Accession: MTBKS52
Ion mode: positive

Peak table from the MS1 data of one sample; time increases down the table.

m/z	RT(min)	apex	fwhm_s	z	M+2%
203.050	0.88	5.2e1	4	-	-
298.980	0.88	2.7e1	4	-	-
159.053	0.89	3.8e1	3	-	-
204.089	0.92	2.2e1	4	-	-
900.132	0.93	5.1e1	2	-	-
152.059	0.94	5.7e1	2	-	-
136.065	0.94	4.8e1	2	-	-
558.050	0.94	4.4e1	4	-	-
1227.269	0.94	3.5e1	2	-	-
515.104	0.94	3.2e1	2	-	-
740.120	0.94	2.2e1	4	-	-
174.079	0.95	4.9e1	3	-	-
631.109	0.95	3.9e1	3	-	-
577.066	0.95	3.0e1	3	-	-
477.133	0.95	2.1e1	3	-	-
157.016	0.96	1.9e1	5	-	-
1201.123	0.96	5.4e1	3	-	-
454.992	0.97	5.4e1	5	-	-
799.069	0.97	4.6e1	5	-	-
518.981	0.97	4.2e1	4	-	-
362.991	0.97	2.6e1	2	-	-
839.058	0.97	1.4e1	3	-	-
397.014	0.99	2.0e1	3	-	-
576.049	0.99	2.0e1	3	-	-
305.127	0.99	1.4e1	4	-	-
210.940	1.00	4.1e1	6	-	-
229.151	1.00	2.6e1	3	-	-
305.999	1.00	2.0e1	3	-	-
726.888	1.01	1.6e1	4	-	-
739.092	1.03	1.7e1	3	-	-
493.979	1.04	1.8e1	3	-	-
275.981	1.05	4.4e1	4	-	-
531.023	1.05	2.5e1	5	-	-
134.049	1.06	1.9e1	4	-	-
397.028	1.06	1.5e1	5	-	-
184.079	1.06	1.3e1	4	-	-
533.027	1.06	1.1e1	5	-	-
367.974	1.07	1.1e1	4	-	-
157.010	1.08	2.2e1	5	-	-
128.959	1.08	1.3e1	4	-	-
230.987	1.09	1.6e1	5	-	-
123.011	1.09	9.1e0	8	-	-
285.909	1.09	9.1e0	5	-	-
391.951	1.12	1.2e1	7	-	-
169.014	1.12	4.3e1	10	-	-
280.942	1.12	3.0e1	7	-	-
138.058	1.12	1.8e1	5	-	-
141.024	1.12	1.1e1	4	-	-
321.951	1.13	2.4e1	4	-	-
143.035	1.14	2.4e1	8	-	-
347.959	1.14	1.6e1	4	-	-
324.960	1.14	1.3e1	3	-	-
113.032	1.14	1.2e1	8	-	-
205.949	1.15	2.5e1	10	-	-
496.991	1.16	7.1e0	5	-	-
493.969	1.17	9.1e0	4	-	-
130.971	1.18	1.9e1	3	-	-
143.964	1.18	1.0e1	9	-	-
102.058	1.18	1.1e1	11	-	-
261.034	1.18	1.1e1	4	-	-
348.054	1.18	1.0e1	4	-	-
175.123	1.18	7.1e0	3	-	-
490.141	1.19	7.1e0	4	-	-
432.994	1.20	1.6e1	5	-	-
157.014	1.20	1.5e1	4	-	-
293.057	1.20	8.1e0	5	-	-
325.032	1.21	3.3e1	5	-	-
101.027	1.22	6.3e0	7	-	-
383.061	1.23	4.3e1	5	-	-
275.988	1.23	3.3e1	6	-	-
114.975	1.23	1.0e1	6	-	-
141.964	1.24	3.5e1	6	-	-
246.975	1.25	7.1e0	3	-	-
105.118	1.25	7.1e0	2	-	-
128.953	1.26	2.2e1	3	-	-
130.056	1.29	2.4e1	9	-	-
217.944	1.29	8.3e0	4	-	-
515.113	1.29	7.1e0	4	-	-
152.061	1.29	5.1e1	4	-	-
101.030	1.30	1.8e1	3	-	-
115.044	1.31	1.7e1	4	-	-
112.053	1.32	3.4e1	3	-	-
116.077	1.32	8.1e0	2	-	-
136.064	1.33	5.1e1	3	-	-
308.084	1.33	4.9e1	3	-	-
124.043	1.34	3.1e1	2	-	-
382.067	1.34	1.6e1	3	-	-
383.070	1.34	1.5e1	7	-	-
246.970	1.34	1.2e1	3	-	-
133.064	1.34	1.2e1	4	-	-
113.036	1.34	1.2e1	3	-	-
134.052	1.35	1.4e1	5	-	-
115.970	1.35	8.2e0	5	-	-
141.965	1.37	4.3e1	7	-	-
127.047	1.37	1.4e1	2	-	-
143.036	1.37	1.4e1	6	-	-
141.961	1.38	3.9e1	7	-	-
158.965	1.38	3.9e1	8	-	-
130.971	1.38	2.5e1	11	-	-
393.965	1.40	1.6e1	3	-	-
419.940	1.41	3.0e1	5	-	-
406.982	1.41	1.2e1	4	-	-
152.054	1.42	1.6e1	5	-	-
286.964	1.42	1.4e1	3	-	-
407.977	1.42	1.3e1	3	-	-
302.954	1.42	8.8e0	5	-	-
104.058	1.44	3.6e1	5	-	-
431.923	1.44	1.9e1	3	-	-
244.984	1.44	1.9e1	4	-	-
189.036	1.44	9.1e0	4	-	-
130.967	1.45	2.2e1	5	-	-
134.045	1.45	1.5e1	4	-	-
418.978	1.45	1.1e1	4	-	-
152.059	1.45	1.2e1	5	-	-
365.096	1.46	1.1e1	5	-	-
141.962	1.47	3.6e1	3	-	-
428.006	1.48	2.3e1	3	-	-
128.956	1.48	1.7e1	3	-	-
257.938	1.48	1.2e1	6	-	-
136.063	1.48	7.1e0	5	-	-
125.028	1.49	4.5e1	8	-	-
454.953	1.49	1.1e1	3	-	-
147.079	1.50	1.6e1	4	-	-
143.037	1.51	4.9e1	8	-	-
141.022	1.51	4.8e1	8	-	-
170.021	1.51	2.2e1	4	-	-
148.062	1.51	2.2e1	10	-	-
123.060	1.51	2.0e1	6	-	-
431.011	1.51	1.1e1	3	-	-
359.969	1.51	7.0e0	5	-	-
664.073	1.51	3.6e1	6	1	-
542.038	1.51	2.3e1	6	-	-
123.013	1.51	1.9e1	5	-	-
128.951	1.51	1.3e1	4	-	-
420.993	1.52	3.7e1	5	-	-
215.014	1.52	2.2e1	3	-	-
158.001	1.52	7.1e0	7	-	-
407.976	1.53	9.1e0	3	-	-
440.961	1.54	4.6e1	3	-	-
247.125	1.54	2.8e1	5	-	-
314.971	1.54	1.1e1	3	-	-
445.952	1.54	1.0e1	9	-	-
439.958	1.55	2.6e1	4	-	-
187.104	1.55	1.4e1	4	-	-
492.860	1.55	1.0e1	2	-	-
157.016	1.56	4.3e1	7	-	-
147.034	1.56	2.9e1	7	-	-
451.961	1.56	1.5e1	4	-	-
407.015	1.56	1.4e1	4	-	-
111.012	1.56	4.3e1	8	-	-
289.966	1.58	1.3e1	3	-	-
322.073	1.58	1.3e1	3	-	-
229.152	1.59	3.4e1	5	-	-
201.951	1.59	3.1e1	2	-	-
242.981	1.59	2.2e1	3	-	-
222.062	1.59	7.1e0	4	-	-
184.967	1.60	8.4e0	5	-	-
381.062	1.62	2.1e1	6	-	-
130.971	1.62	2.7e1	9	-	-
337.582	1.63	1.9e1	3	-	-
111.015	1.63	1.4e1	4	-	-
141.962	1.64	5.8e1	27	-	-
145.936	1.64	1.3e1	4	-	-
104.112	1.64	1.3e1	7	-	-
158.006	1.64	9.1e0	5	-	-
143.961	1.65	2.0e1	8	-	-
211.961	1.67	1.9e1	6	-	-
153.045	1.67	1.2e1	5	-	-
277.018	1.67	1.8e1	4	-	-
348.054	1.68	2.7e1	2	-	-
142.961	1.70	1.0e1	7	-	-
115.041	1.73	7.3e0	5	-	-
297.071	1.74	8.1e0	2	-	-
130.968	1.75	2.8e1	3	-	-
158.008	1.76	1.1e1	3	-	-
139.970	1.76	6.3e0	4	-	-
130.972	1.78	3.7e1	4	-	-
121.066	1.78	3.6e1	6	-	-
128.955	1.78	2.7e1	13	-	-
148.059	1.79	1.4e1	5	-	-
129.026	1.79	1.0e1	5	-	-
385.063	1.80	2.9e1	3	-	-
538.088	1.80	2.1e1	4	-	-
106.056	1.80	8.1e0	2	-	-
439.065	1.80	7.4e0	4	-	-
116.079	1.80	6.7e0	4	-	-
172.060	1.81	1.8e1	4	-	-
245.066	1.81	1.6e1	4	-	-
202.953	1.81	1.1e1	4	-	-
130.012	1.82	1.3e1	6	-	-
673.100	1.82	9.4e0	4	-	-
143.958	1.83	1.5e1	6	-	-
205.032	1.85	4.2e1	5	-	-
153.063	1.86	9.1e0	4	-	-
217.121	1.86	7.7e0	4	-	-
119.053	1.87	4.6e1	4	-	-
124.051	1.87	1.1e1	5	-	-
308.068	1.88	3.8e1	4	-	-
171.992	1.89	1.1e1	4	-	-
154.965	1.89	7.1e0	4	-	-
213.979	1.90	4.3e1	5	-	-
241.150	1.90	3.6e1	4	-	-
219.047	1.91	2.2e1	7	-	-
103.045	1.91	7.7e0	3	-	-
143.120	1.92	8.0e0	4	-	-
169.015	1.93	4.6e1	4	-	-
233.143	1.93	3.9e1	4	-	-
112.964	1.93	1.0e1	3	-	-
158.008	1.94	1.4e1	4	-	-
121.071	1.98	2.3e1	3	-	-
247.127	1.99	4.3e1	4	-	-
311.120	2.00	1.9e1	4	-	-
117.937	2.00	1.1e1	6	-	-
186.954	2.01	1.5e1	7	-	-
159.968	2.01	7.1e0	7	-	-
158.004	2.02	1.7e1	5	-	-
116.073	2.03	2.3e1	3	-	-
288.201	2.04	2.8e1	3	-	-
158.000	2.07	2.2e1	7	-	-
130.970	2.08	3.9e1	16	-	-
130.051	2.08	1.0e1	4	-	-
229.149	2.09	3.0e1	3	-	-
114.975	2.09	1.7e1	5	-	-
111.025	2.09	1.2e1	9	-	-
169.972	2.09	7.9e0	7	-	-
241.146	2.10	2.1e1	3	-	-
143.963	2.11	1.0e1	3	-	-
113.966	2.12	5.2e1	7	-	-
171.031	2.12	2.3e1	4	-	-
102.094	2.12	8.6e0	7	-	-
422.091	2.16	3.2e1	3	-	-
123.046	2.17	1.5e1	2	-	-
145.936	2.17	1.1e1	9	-	-
141.960	2.19	5.1e1	5	-	-
114.975	2.19	1.5e1	4	-	-
574.086	2.19	1.2e1	6	-	-
141.964	2.20	5.8e1	12	-	-
481.076	2.20	2.8e1	3	-	-
117.941	2.21	9.4e0	5	-	-
186.960	2.23	2.5e1	9	-	-
130.014	2.23	1.3e1	10	-	-
112.959	2.23	1.1e1	6	-	-
101.027	2.24	7.1e0	4	-	-
269.104	2.25	2.3e1	4	-	-
306.032	2.26	3.9e1	3	-	-
476.205	2.27	7.1e0	2	-	-
203.136	2.27	5.5e1	3	-	-
335.118	2.27	5.3e1	4	-	-
239.097	2.28	2.0e1	4	-	-
182.073	2.29	8.7e0	4	-	-
111.993	2.29	8.1e0	5	-	-
114.979	2.31	1.2e1	5	-	-
171.993	2.31	7.1e0	4	-	-
388.209	2.33	2.0e1	4	-	-
141.964	2.33	5.1e1	32	-	-
111.027	2.33	2.6e1	14	-	-
102.017	2.33	1.4e1	5	-	-
111.021	2.34	1.1e1	4	-	-
126.964	2.34	9.1e0	5	-	-
115.974	2.36	9.0e0	3	-	-
141.960	2.37	3.8e1	6	-	-
145.938	2.37	1.5e1	5	-	-
130.012	2.38	1.5e1	4	-	-
114.975	2.38	1.2e1	10	-	-
100.513	2.38	1.0e1	6	-	-
217.157	2.40	4.5e1	2	-	-
350.076	2.41	8.1e0	3	-	-
110.024	2.42	7.5e0	2	-	-
121.089	2.43	1.4e1	3	-	-
321.079	2.44	3.3e1	3	-	-
186.957	2.44	2.9e1	10	-	-
130.018	2.44	1.4e1	7	-	-
322.076	2.44	6.6e0	5	-	-
113.969	2.44	5.3e1	53	-	-
158.005	2.44	3.2e1	36	-	-
402.008	2.44	7.1e0	4	-	-
120.083	2.44	7.1e0	3	-	-
138.057	2.45	1.2e1	4	-	-
139.968	2.45	8.6e0	4	-	-
145.934	2.46	1.0e1	5	-	-
215.130	2.49	1.2e1	3	-	-
338.081	2.49	1.6e1	4	-	-
332.168	2.50	7.1e0	2	-	-
160.960	2.51	8.5e0	3	-	-
116.079	2.52	1.2e1	3	-	-
127.979	2.53	8.1e0	3	-	-
111.021	2.55	1.4e1	6	-	-
534.177	2.55	1.2e1	2	-	-
117.939	2.58	7.1e0	2	-	-
137.061	2.59	3.9e1	3	-	-
219.132	2.59	1.6e1	3	-	-
374.187	2.60	9.3e0	2	-	-
141.960	2.60	4.3e1	9	-	-
368.080	2.61	4.8e1	3	-	-
143.957	2.61	7.1e0	6	-	-
130.011	2.62	1.5e1	4	-	-
102.018	2.62	1.4e1	6	-	-
332.171	2.64	1.7e1	4	-	-
111.026	2.64	1.6e1	4	-	-
203.134	2.66	4.7e1	3	-	-
228.137	2.66	7.2e0	4	-	-
195.122	2.66	3.1e1	4	-	-
110.020	2.67	7.1e0	10	-	-
115.965	2.70	9.2e0	3	-	-
231.079	2.71	1.0e1	4	-	-
112.020	2.71	9.5e0	8	-	-
114.970	2.71	9.4e0	4	-	-
111.022	2.73	1.9e1	7	-	-
202.946	2.73	9.1e0	3	-	-
111.983	2.73	9.1e0	6	-	-
173.131	2.74	2.6e1	4	-	-
171.992	2.74	1.1e1	10	-	-
158.004	2.76	3.2e1	3	-	-
171.029	2.76	1.9e1	3	-	-
142.961	2.76	6.9e0	3	-	-
112.958	2.77	1.2e1	5	-	-
242.147	2.79	2.6e1	2	-	-
308.086	2.80	1.9e1	5	-	-
156.970	2.81	1.1e1	3	-	-
169.969	2.81	7.9e0	4	-	-
117.969	2.81	6.7e0	4	-	-
141.960	2.82	4.6e1	9	-	-
129.959	2.82	7.1e0	4	-	-
462.181	2.82	7.1e0	3	-	-
111.021	2.84	2.1e1	7	-	-
159.029	2.85	1.9e1	3	-	-
132.105	2.86	2.4e1	3	-	-
236.928	2.86	7.1e0	5	-	-
114.976	2.87	1.3e1	3	-	-
128.955	2.88	4.8e1	46	-	-
158.005	2.88	3.6e1	12	-	-
130.012	2.88	1.5e1	12	-	-
100.511	2.89	7.1e0	5	-	-
344.165	2.90	7.1e0	3	-	-
477.181	2.91	8.1e0	5	-	-
111.991	2.93	1.4e1	5	-	-
243.128	2.93	4.8e1	3	-	-
335.101	2.93	3.6e1	3	-	-
135.104	2.93	3.0e1	3	-	-
229.144	2.96	2.3e1	4	-	-
332.202	2.96	2.1e1	4	-	-
100.514	2.98	7.1e0	7	-	-
128.953	2.99	3.9e1	6	-	-
111.986	2.99	1.5e1	4	-	-
130.971	3.00	5.2e1	39	-	-
141.963	3.00	4.9e1	19	-	-
102.020	3.02	1.1e1	10	-	-
239.143	3.03	3.6e1	5	-	-
111.023	3.03	2.6e1	10	-	-
130.012	3.03	1.4e1	3	-	-
171.996	3.04	1.0e1	4	-	-
213.158	3.04	9.1e0	4	-	-
159.966	3.05	1.0e1	5	-	-
300.083	3.05	7.7e0	3	-	-
302.197	3.06	2.3e1	2	-	-
143.955	3.06	7.1e0	4	-	-
182.987	3.07	8.1e0	4	-	-
116.074	3.08	7.1e0	2	-	-
253.116	3.09	4.1e1	3	-	-
112.961	3.10	1.4e1	3	-	-
757.119	3.12	5.4e1	4	-	-
229.147	3.13	5.7e1	6	-	-
157.087	3.13	3.1e1	5	-	-
348.158	3.13	9.1e0	4	-	-
110.025	3.15	7.5e0	4	-	-
117.937	3.15	7.1e0	9	-	-
114.975	3.16	1.3e1	6	-	-
145.931	3.16	1.3e1	5	-	-
117.941	3.16	7.1e0	6	-	-
130.972	3.17	5.2e1	17	-	-
166.090	3.18	1.2e1	2	-	-
156.968	3.19	1.1e1	8	-	-
132.100	3.19	1.0e1	4	-	-
190.084	3.21	1.5e1	3	-	-
115.971	3.21	1.0e1	4	-	-
441.987	3.22	2.0e1	2	-	-
165.055	3.22	1.6e1	3	-	-
483.999	3.22	1.5e1	3	-	-
111.988	3.22	1.2e1	6	-	-
109.030	3.22	7.1e0	3	-	-
166.084	3.24	1.0e1	5	-	-
114.978	3.26	1.1e1	6	-	-
130.969	3.27	4.9e1	5	-	-
727.154	3.27	3.7e1	3	-	-
145.934	3.27	1.1e1	3	-	-
112.965	3.28	1.3e1	3	-	-
130.015	3.28	1.3e1	7	-	-
277.121	3.31	2.4e1	4	-	-
112.021	3.31	1.1e1	4	-	-
128.956	3.32	5.3e1	30	-	-
186.957	3.33	3.0e1	16	-	-
171.989	3.36	9.9e0	3	-	-
375.198	3.37	1.1e1	4	-	-
525.217	3.38	1.2e1	3	-	-
599.139	3.39	3.8e1	4	-	-
524.700	3.39	2.3e1	4	-	-
111.990	3.39	1.7e1	8	-	-
552.218	3.40	2.0e1	4	-	-
341.120	3.42	2.1e1	3	-	-
130.971	3.44	5.5e1	12	1	-
